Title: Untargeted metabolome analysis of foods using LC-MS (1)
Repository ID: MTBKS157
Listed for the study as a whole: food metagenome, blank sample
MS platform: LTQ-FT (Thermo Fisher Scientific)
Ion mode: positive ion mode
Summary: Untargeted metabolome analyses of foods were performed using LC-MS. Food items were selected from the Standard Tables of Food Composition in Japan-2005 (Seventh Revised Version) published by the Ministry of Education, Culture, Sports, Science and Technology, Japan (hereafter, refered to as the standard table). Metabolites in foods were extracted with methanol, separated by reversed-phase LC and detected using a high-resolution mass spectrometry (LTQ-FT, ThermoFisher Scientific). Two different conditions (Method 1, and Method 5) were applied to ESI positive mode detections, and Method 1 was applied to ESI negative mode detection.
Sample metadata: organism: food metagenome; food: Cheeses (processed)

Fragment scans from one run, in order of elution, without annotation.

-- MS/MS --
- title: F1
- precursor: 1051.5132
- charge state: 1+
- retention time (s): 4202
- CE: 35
peak,m/z,relative abundance
1,473.325,6
2,491.362,34
3,570.312,9
4,638.587,8
5,660.914,4
6,735.401,100
7,806.448,34
8,869.366,6
9,887.592,51
10,1034.325,5
11,1035.652,10

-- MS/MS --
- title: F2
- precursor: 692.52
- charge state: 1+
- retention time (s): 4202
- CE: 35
peak,m/z,relative abundance
1,551.487,100
2,618.447,5
3,632.181,4
4,657.195,4

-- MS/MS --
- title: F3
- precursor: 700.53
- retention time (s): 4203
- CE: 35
peak,m/z,relative abundance
1,337.356,32
2,364.208,100
3,501.252,4
4,682.429,12

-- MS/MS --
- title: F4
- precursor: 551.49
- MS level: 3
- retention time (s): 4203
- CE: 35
peak,m/z,relative abundance
1,166.881,32
2,210.820,43
3,221.341,30
4,224.941,39
5,239.183,52
6,267.167,34
7,313.465,100
8,314.484,18
9,357.679,32
10,501.016,25

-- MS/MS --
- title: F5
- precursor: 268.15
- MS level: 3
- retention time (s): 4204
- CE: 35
peak,m/z,relative abundance
1,212.055,100
2,252.101,6

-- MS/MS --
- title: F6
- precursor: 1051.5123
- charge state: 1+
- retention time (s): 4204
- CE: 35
peak,m/z,relative abundance
1,353.130,5
2,439.404,15
3,479.940,20
4,823.283,14
5,925.773,4
6,938.621,16
7,964.702,29
8,992.065,48
9,1016.548,15
10,1020.615,30
11,1023.119,100
12,1033.689,12

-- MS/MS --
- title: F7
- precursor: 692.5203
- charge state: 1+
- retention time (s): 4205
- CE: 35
peak,m/z,relative abundance
1,551.511,100
2,673.939,7

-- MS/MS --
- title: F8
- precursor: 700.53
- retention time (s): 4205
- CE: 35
peak,m/z,relative abundance
1,337.277,19
2,364.263,100
3,405.187,4
4,682.463,13

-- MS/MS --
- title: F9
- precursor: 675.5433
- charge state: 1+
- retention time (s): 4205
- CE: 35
peak,m/z,relative abundance
1,254.263,12
2,264.257,10
3,308.972,16
4,313.195,9
5,326.067,18
6,338.372,14
7,341.209,12
8,359.287,9
9,393.214,21
10,411.897,32
11,460.352,27
12,466.867,48
13,475.127,12
14,518.276,32
15,530.141,11
16,535.753,16
17,546.165,29
18,562.277,9
19,578.748,8
20,618.397,45
21,627.244,8
22,628.007,52
23,629.404,11
24,643.297,64
25,646.666,17
26,657.486,36
27,658.535,100
28,659.570,25

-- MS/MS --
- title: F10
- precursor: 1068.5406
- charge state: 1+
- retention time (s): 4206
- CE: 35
peak,m/z,relative abundance
1,800.468,22
2,908.389,14
3,919.538,14
4,926.415,78
5,965.619,21
6,1004.475,100
7,1050.594,34

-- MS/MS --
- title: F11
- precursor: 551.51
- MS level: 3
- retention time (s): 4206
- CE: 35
peak,m/z,relative abundance
1,239.164,100
2,240.535,25
3,308.011,22
4,392.672,26
5,432.974,20
6,481.514,30

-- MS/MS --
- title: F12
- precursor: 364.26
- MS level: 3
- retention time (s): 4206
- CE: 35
peak,m/z,relative abundance
1,266.456,100
2,294.222,8
